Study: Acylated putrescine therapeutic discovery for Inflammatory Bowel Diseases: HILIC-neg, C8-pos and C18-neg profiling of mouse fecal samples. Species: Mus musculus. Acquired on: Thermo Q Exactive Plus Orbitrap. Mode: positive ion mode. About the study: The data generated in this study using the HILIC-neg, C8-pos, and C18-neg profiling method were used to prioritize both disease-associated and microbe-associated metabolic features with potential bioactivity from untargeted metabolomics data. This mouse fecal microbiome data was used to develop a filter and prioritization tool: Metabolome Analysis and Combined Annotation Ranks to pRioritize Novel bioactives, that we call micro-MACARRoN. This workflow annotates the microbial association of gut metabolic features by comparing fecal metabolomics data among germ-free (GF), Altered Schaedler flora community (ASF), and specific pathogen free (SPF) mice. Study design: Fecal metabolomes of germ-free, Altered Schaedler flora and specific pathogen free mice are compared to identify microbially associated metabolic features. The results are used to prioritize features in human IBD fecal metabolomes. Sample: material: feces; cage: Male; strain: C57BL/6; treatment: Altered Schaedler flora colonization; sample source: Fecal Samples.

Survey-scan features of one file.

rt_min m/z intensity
8.18 672.992 3.9e5
8.19 735.213 1.3e6
8.19 706.537 1.1e6
8.19 813.597 9.6e5
8.19 614.957 7.1e5
8.19 828.606 5.3e5
8.19 556.421 5.3e5
8.19 684.249 4.1e5
8.19 718.537 3.7e5
8.19 673.744 3.4e5
8.19 677.506 2.8e5
8.19 891.980 2.8e5
8.19 672.551 2.6e5
8.19 655.524 6.2e5
8.19 683.998 2.9e5
8.19 877.304 2.5e5
8.20 756.552 1.2e6
8.20 614.706 1.2e6
8.20 556.170 8.5e5
8.20 762.607 5.6e5
8.20 490.425 5.2e5
8.20 614.455 7.4e5
8.20 813.262 7.3e5
8.21 673.242 5.1e5
8.21 673.494 4.4e5
8.21 603.950 9.8e5
8.21 603.449 8.0e5
8.21 555.919 6.5e5
8.21 757.555 6.2e5
8.21 1094.306 2.8e5
8.22 721.542 9.8e5
8.22 562.518 8.1e5
8.22 798.587 7.6e5
8.22 512.446 3.4e5
8.22 544.508 2.6e5
8.22 876.636 2.3e5
8.22 584.500 1.1e6
8.22 1072.293 4.4e5
8.22 608.500 2.7e5
8.22 545.163 9.0e5
8.22 592.442 8.5e5
8.22 545.414 6.3e5
8.22 662.236 6.0e5
8.22 709.766 3.2e5
8.23 662.487 5.7e5
8.23 603.700 1.1e6
8.23 721.876 3.7e5
8.24 783.911 8.6e5
8.24 651.230 7.5e5
8.24 876.970 3.3e5
8.24 862.963 2.4e5
8.24 725.554 1.1e6
8.24 1072.794 3.4e5
8.25 544.912 7.6e5
8.25 661.985 4.6e5
8.25 780.551 3.0e5
8.26 784.246 1.2e6
8.26 592.693 1.0e6
8.26 592.944 7.8e5
8.26 1071.791 4.0e5
8.26 582.544 3.7e5
8.26 582.188 3.5e5
8.26 545.665 3.4e5
8.26 861.960 3.1e5
8.26 745.555 2.7e5
8.26 547.398 1.1e6
8.26 569.380 6.8e5
8.26 635.464 6.4e5
8.26 650.979 5.5e5
8.26 630.508 4.9e5
8.26 604.526 3.9e5
8.26 724.487 3.8e5
8.26 848.288 2.7e5
8.27 769.236 1.1e6
8.27 640.223 9.9e5
8.27 640.474 8.7e5
8.28 581.687 1.0e6
8.28 639.972 6.0e5
8.28 744.552 5.8e5
8.28 707.568 4.3e5
8.28 847.285 4.0e5
8.28 593.195 3.7e5
8.28 651.731 3.6e5
8.28 475.306 3.2e5
8.28 570.384 2.8e5
8.28 407.319 2.7e5
8.28 724.568 2.6e5
8.28 629.216 9.4e5
8.29 687.753 4.0e5
8.29 934.644 6.3e5
8.29 451.411 4.1e5
8.30 581.937 6.3e5
8.30 628.966 7.9e5
8.30 832.609 6.0e5
8.31 570.680 8.3e5
8.31 698.760 3.5e5
8.31 754.561 1.3e6
8.31 818.268 9.1e5
8.31 550.416 8.9e5
8.31 570.429 6.0e5
8.31 560.175 4.0e5
8.31 699.010 2.9e5
8.31 536.503 2.6e5
8.31 687.502 2.6e5
8.32 581.435 1.3e6
8.32 618.210 9.7e5
8.32 629.467 8.6e5
8.32 551.422 6.9e5
8.32 785.577 4.6e5
8.32 629.718 4.2e5
8.32 741.223 3.4e5
8.33 804.550 1.3e6
8.33 449.153 3.9e5
8.33 896.317 2.7e5
8.33 817.934 6.4e5
8.33 740.520 5.9e5
8.33 582.438 4.1e5
8.33 872.538 2.4e5
8.34 617.959 7.0e5
8.34 618.712 4.4e5
8.34 559.674 1.2e6
8.34 676.747 5.4e5
8.34 573.448 3.5e5
8.34 607.705 3.9e5
8.34 676.496 3.9e5
8.35 803.593 9.8e5
8.35 618.461 8.7e5
8.35 607.454 7.9e5
8.35 818.603 7.5e5
8.35 665.489 4.3e5
8.35 576.498 2.4e5
8.36 568.492 4.5e5
8.36 804.262 3.9e5
8.36 666.242 3.1e5
8.36 559.423 9.0e5
8.36 740.888 7.8e5
8.36 690.505 6.0e5
8.37 654.733 7.8e5
8.37 607.203 9.6e5
8.37 564.535 4.8e5
8.37 881.308 2.5e5
8.37 618.962 2.5e5
8.38 559.924 7.2e5
8.38 803.928 6.8e5
8.38 586.517 6.4e5
8.38 576.474 2.8e5
8.38 786.571 2.5e5
8.38 520.508 1.0e6
8.38 606.953 7.4e5
8.38 723.517 3.2e5
8.38 665.991 5.0e5
8.38 700.487 3.1e5
8.39 803.259 7.2e5
8.39 665.740 6.8e5
8.39 781.571 4.9e5
8.39 789.587 4.6e5
8.39 866.632 2.5e5
8.39 596.197 1.1e6
8.39 595.946 7.6e5
8.39 867.301 3.1e5
8.39 881.977 2.7e5
8.40 713.270 3.1e5
8.40 801.547 1.2e6
8.41 788.583 8.8e5
8.41 584.500 8.2e5
8.41 493.421 5.9e5
8.41 727.570 3.5e5
8.41 654.482 5.4e5
8.41 561.447 4.2e5
8.41 488.466 4.1e5
8.41 796.591 3.9e5
8.42 851.957 4.6e5
8.42 552.430 3.8e5
8.42 774.242 1.3e6
8.42 643.476 7.0e5
8.42 611.463 6.6e5
8.42 279.231 4.4e5
8.42 551.503 4.2e5
8.42 606.508 4.0e5
8.42 585.503 3.8e5
8.42 556.492 2.9e5
8.42 494.424 2.5e5
8.42 584.939 7.9e5
8.42 852.625 5.0e5
8.42 644.228 4.4e5
8.42 679.999 3.6e5
8.42 838.284 3.4e5
8.42 583.450 2.5e5
8.43 596.448 8.0e5
8.43 596.698 4.7e5
8.43 702.263 3.9e5
8.43 702.012 2.9e5
8.43 585.190 8.5e5
8.43 837.615 6.4e5
8.43 866.967 4.4e5
8.43 965.615 3.3e5
8.43 852.960 3.1e5
8.44 643.727 9.8e5
8.44 680.250 5.8e5
8.44 546.487 5.8e5
